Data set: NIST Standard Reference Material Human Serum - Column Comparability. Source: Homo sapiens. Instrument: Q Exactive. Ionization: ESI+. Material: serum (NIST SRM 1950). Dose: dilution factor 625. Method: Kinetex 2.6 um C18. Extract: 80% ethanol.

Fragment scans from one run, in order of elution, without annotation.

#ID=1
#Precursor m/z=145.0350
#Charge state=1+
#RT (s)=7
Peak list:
84.9597=100
122.0191=84
102.9702=28
121.9660=27
120.9808=14
97.0075=7
62.9294=5
56.9652=5
135.0076=4
100.1118=4
118.9673=3
116.9971=3
103.9553=2
85.9631=2
138.9913=2

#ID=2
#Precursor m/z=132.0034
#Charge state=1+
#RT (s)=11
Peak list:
122.0191=100
72.9373=56
99.0032=45
86.0964=43
113.9636=37
90.9476=31
125.9608=18
97.0077=15
107.9505=12
71.9296=10
108.9582=9
88.0042=7
90.9032=5
89.9397=5
78.9973=2

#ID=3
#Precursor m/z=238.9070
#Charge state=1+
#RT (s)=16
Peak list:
90.9766=100
161.0518=97
179.0619=51
197.0279=45
80.9480=30
179.0176=28
155.0071=13
136.9965=13
161.0309=9
195.0023=8
143.0192=7
84.8663=6
82.9448=6
111.9734=6

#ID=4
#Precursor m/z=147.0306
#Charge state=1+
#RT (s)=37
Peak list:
124.0148=100
123.9643=44
122.0194=18
142.0256=18
88.9525=15
97.0075=13
64.9277=10
130.0080=8
123.0225=7
120.0238=3
118.9674=2
84.9596=2
106.9631=2
86.9641=2

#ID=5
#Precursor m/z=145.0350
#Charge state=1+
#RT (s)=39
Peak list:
122.0191=100
84.9597=77
102.9701=23
121.9660=17
120.9807=13
97.0075=8
56.9651=3
62.9293=3
135.0073=2

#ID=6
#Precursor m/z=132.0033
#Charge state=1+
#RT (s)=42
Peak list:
122.0191=100
99.0032=52
72.9373=48
113.9636=29
86.0964=24
90.9476=23
97.0078=16
125.9609=8
107.9506=7
108.9583=5
88.0043=5
71.9296=5
98.0072=4
90.9033=4

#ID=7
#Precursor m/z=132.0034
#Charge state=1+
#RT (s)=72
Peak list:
122.0191=100
99.0032=54
72.9373=44
113.9636=28
86.0964=22
90.9475=21
97.0075=16
125.9608=10
107.9501=6
108.9584=6
88.0042=5
71.9295=4
90.9033=3
80.9928=3
89.9398=3

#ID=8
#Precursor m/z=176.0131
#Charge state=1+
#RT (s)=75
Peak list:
125.0023=100
106.9915=41
128.9503=33
97.0074=26
146.9609=22
176.0135=19
158.0031=18
153.9561=16
135.9458=14
55.9349=7
148.0188=4
114.9712=4
158.9604=3
67.0925=3

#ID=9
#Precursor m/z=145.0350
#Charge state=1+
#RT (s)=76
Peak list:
122.0191=100
84.9597=74
102.9702=19
121.9660=15
97.0075=10
120.9807=10
56.9652=3
62.9293=3
135.0075=2

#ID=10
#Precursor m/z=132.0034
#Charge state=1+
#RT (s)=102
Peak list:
122.0191=100
99.0032=53
72.9373=33
113.9635=23
90.9476=21
86.0965=19
97.0076=13
125.9607=7
108.9582=6
71.9296=5
88.0043=4
107.9504=4
88.0229=3
80.9928=3

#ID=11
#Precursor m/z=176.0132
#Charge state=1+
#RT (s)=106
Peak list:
125.0025=100
106.9918=35
128.9507=26
158.0025=24
146.9609=24
97.0076=22
176.0130=20
55.9349=14
153.9554=8
135.9456=7
88.9684=6
125.9606=5
78.9970=4
77.0989=3
84.9733=3
148.0177=3
121.9175=3

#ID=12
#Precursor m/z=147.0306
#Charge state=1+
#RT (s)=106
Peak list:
124.0148=100
123.9644=31
122.0190=20
142.0255=17
97.0074=15
88.9523=13
123.0228=8
64.9276=6
84.9600=3
147.0309=3
106.9631=3
130.0080=2

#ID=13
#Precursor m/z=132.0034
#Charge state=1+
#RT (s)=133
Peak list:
122.0191=100
99.0032=49
72.9373=34
113.9636=17
90.9477=16
86.0965=16
97.0075=14
125.9610=7
108.9581=5
107.9503=5
88.0041=3
71.9295=3

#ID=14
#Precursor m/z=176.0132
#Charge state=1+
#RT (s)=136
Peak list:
125.0023=100
106.9917=29
128.9503=27
146.9618=24
158.0029=19
97.0076=15
176.0135=12
153.9562=11
135.9453=7
55.9347=6
158.9617=4
92.1110=3
88.9684=3
125.9608=3

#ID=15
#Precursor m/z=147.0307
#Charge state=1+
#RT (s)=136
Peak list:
124.0148=100
123.9643=31
122.0192=18
97.0074=18
142.0256=17
88.9524=13
64.9276=6
84.9599=4
123.0228=4
120.0236=3
106.9633=2
86.9561=2

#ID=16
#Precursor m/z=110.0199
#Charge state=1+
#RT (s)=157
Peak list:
87.0040=100
96.0091=16
79.0180=9
88.0231=8
77.9987=5
86.0064=5
56.9652=5
88.0041=4
97.0096=3
105.0033=3
72.9372=3

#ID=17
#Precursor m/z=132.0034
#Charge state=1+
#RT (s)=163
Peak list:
122.0191=100
99.0032=50
72.9373=31
113.9636=22
90.9476=19
86.0964=17
97.0076=14
125.9608=7
107.9505=5
108.9582=4
90.9033=3
88.0042=3
72.0810=3
71.9295=3

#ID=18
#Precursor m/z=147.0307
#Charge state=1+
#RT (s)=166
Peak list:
124.0148=100
123.9642=38
97.0076=21
122.0189=19
142.0255=19
88.9525=13
123.0225=8
106.9626=6
84.9597=3
105.9536=3
147.0308=3
64.9277=3
120.0236=2

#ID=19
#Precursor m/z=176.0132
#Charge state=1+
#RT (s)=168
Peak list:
125.0024=100
106.9917=27
128.9507=25
97.0078=22
158.0028=18
146.9614=18
176.0136=15
153.9558=14
55.9348=5
125.9603=5

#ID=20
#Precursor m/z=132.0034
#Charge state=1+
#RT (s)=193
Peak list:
122.0191=100
99.0032=49
72.9373=36
86.0964=23
113.9636=21
90.9477=19
97.0078=15
125.9609=7
88.0229=7
88.0044=5
108.9581=5
87.0040=4
72.0810=4
107.9505=3

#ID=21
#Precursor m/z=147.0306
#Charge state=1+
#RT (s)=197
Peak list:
124.0148=100
123.9643=75
142.0253=16
97.0078=13
122.0192=12
88.9527=12
64.9276=10
123.0226=7
84.9598=6
120.0239=4
105.9536=4

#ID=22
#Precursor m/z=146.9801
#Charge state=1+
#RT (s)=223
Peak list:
123.9642=100
124.0148=91
122.0190=19
64.9276=16
142.0255=14
84.9598=13
97.0076=11
88.9526=11
123.0222=8
105.9536=8
146.9801=2
120.0238=2

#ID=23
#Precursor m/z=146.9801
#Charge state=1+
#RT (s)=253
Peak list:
123.9642=100
124.0148=72
64.9276=18
142.0254=13
122.0190=12
84.9597=10
97.0077=8
88.9525=7
105.9537=6
146.9799=3
121.9657=3
123.0229=3
91.9268=2

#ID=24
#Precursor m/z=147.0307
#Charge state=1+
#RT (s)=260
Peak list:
123.9643=100
124.0148=64
64.9276=20
84.9596=12
122.0191=10
142.0253=10
97.0075=8
105.9538=7
88.9528=5
123.0225=5
121.9659=2

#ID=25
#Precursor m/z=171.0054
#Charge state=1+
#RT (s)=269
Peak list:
150.0141=100
122.0192=59
132.0036=16
99.0033=11
148.9774=7
149.9407=5

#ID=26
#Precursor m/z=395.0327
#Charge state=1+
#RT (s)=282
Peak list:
385.0489=100
367.0381=59
370.0229=12
386.0513=9
349.0269=8

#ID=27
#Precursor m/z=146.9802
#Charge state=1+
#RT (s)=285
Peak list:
123.9643=100
124.0149=56
64.9276=18
84.9597=10
105.9535=9
122.0191=9
142.0255=8
88.9526=6
123.0228=5
146.9805=3
97.0078=3
102.9704=2
121.9664=2

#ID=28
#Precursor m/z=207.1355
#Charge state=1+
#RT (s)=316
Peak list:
84.9597=100
143.9968=55
102.9701=26
125.9862=20
120.9807=14
149.0598=11
184.9690=10
162.0071=7
165.1136=4
207.1362=3
58.0657=2

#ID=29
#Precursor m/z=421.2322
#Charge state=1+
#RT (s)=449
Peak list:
421.2322=100
146.9817=40
321.1429=32
339.2209=14
221.0545=12
86.0965=9
321.2093=8
203.0445=7
340.2242=2
322.1454=2
306.2621=1
238.9347=1
267.7909=1
205.8168=1
216.2315=1
225.1612=1
217.1242=1
139.8268=1
187.8604=1

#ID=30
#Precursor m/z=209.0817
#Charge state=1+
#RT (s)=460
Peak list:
84.9597=100
143.9966=38
209.0820=25
102.9701=24
125.9861=14
120.9810=13
149.0596=6
150.1024=3
162.0072=3
150.0652=2

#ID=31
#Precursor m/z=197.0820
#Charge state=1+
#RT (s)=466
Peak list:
197.0821=100
113.9637=21
131.9736=11
153.1386=7
52.9457=4
131.0132=4
65.9516=3

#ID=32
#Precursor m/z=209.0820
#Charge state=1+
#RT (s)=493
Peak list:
84.9597=100
209.0823=70
143.9967=35
102.9701=21
120.9808=13
125.9862=12
149.0600=10
162.0067=3
150.1028=3
58.0656=3
166.0974=2
144.9985=2
140.8191=2

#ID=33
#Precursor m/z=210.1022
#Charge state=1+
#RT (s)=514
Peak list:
210.1030=100
151.0398=10
108.0373=9
110.0609=8
62.0687=6

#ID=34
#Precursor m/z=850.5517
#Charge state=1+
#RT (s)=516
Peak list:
146.9816=100
86.0964=54
184.0731=45
599.5000=19
782.5672=12
577.5255=4
57.0704=4
657.3251=4
95.0853=4
844.1855=3
791.4886=3
72.9767=3
83.0862=3
69.0702=3
71.0858=3

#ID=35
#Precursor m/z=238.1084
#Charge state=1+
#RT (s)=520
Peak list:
238.1086=100
133.0858=9
89.0598=7

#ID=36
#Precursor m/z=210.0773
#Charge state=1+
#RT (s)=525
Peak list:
210.0775=100
192.1016=6
151.0385=6
84.9597=5
183.0672=5
126.0913=4
52.0307=4

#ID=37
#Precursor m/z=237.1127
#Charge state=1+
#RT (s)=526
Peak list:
237.1138=100
118.0861=5
72.1011=4
69.9757=3

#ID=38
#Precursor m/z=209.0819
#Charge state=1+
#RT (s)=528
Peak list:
209.0823=100
84.9597=54
143.9964=19
102.9703=14
149.0598=5
117.9595=5
120.9813=5
125.9866=4
150.0650=4
182.0718=3
191.9136=3
135.8750=2
102.9926=2
58.0654=2
53.0841=2
53.9114=2

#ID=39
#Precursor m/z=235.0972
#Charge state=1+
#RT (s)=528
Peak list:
235.0981=100
151.0994=5
218.1322=4
116.8777=4
83.0381=4
155.8244=4
65.9947=4

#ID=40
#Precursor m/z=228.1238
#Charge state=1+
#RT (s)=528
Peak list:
228.1249=100
163.9652=36
119.9750=25
163.9397=7
141.0807=6
153.9318=6
200.0912=5
69.9887=5
55.9353=4

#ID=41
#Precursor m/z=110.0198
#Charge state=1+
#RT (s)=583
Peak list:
87.0040=100
96.0092=17
88.0041=17
97.0095=12
69.0449=7
77.9989=5
86.0065=4
72.9371=2

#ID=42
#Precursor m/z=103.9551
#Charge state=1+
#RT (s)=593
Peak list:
62.9294=100
58.0654=12
97.8665=6
58.0104=6
71.9321=6
74.0848=6
69.0625=5
65.8978=5
67.0601=5

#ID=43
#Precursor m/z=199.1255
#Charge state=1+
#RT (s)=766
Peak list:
181.1153=100
169.0791=25
199.1257=11
182.1181=8

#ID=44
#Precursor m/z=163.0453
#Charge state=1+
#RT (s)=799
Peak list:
139.9819=100
140.0296=60
116.9658=50
84.9596=44
163.0459=36
80.9452=13
113.9636=8
102.9699=7
55.9348=4
131.9741=4
118.9673=4
98.9556=4
119.9757=3
120.9806=3
117.9793=3

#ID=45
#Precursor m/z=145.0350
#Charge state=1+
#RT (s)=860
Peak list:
84.9597=100
121.9660=75
122.0191=72
102.9702=31
120.9807=17
62.9294=15
97.0075=8
103.9554=6
56.9652=4
135.0074=3
138.9910=2
118.9673=2

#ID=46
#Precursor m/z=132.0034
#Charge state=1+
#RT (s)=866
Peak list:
122.0191=100
72.9373=76
99.0032=60
113.9636=46
90.9476=37
86.0964=30
97.0075=18
125.9608=12
108.9579=11
107.9503=9
71.9294=8
88.0044=6
62.9294=5
90.9032=5
78.9971=3
89.9400=2
89.0019=2
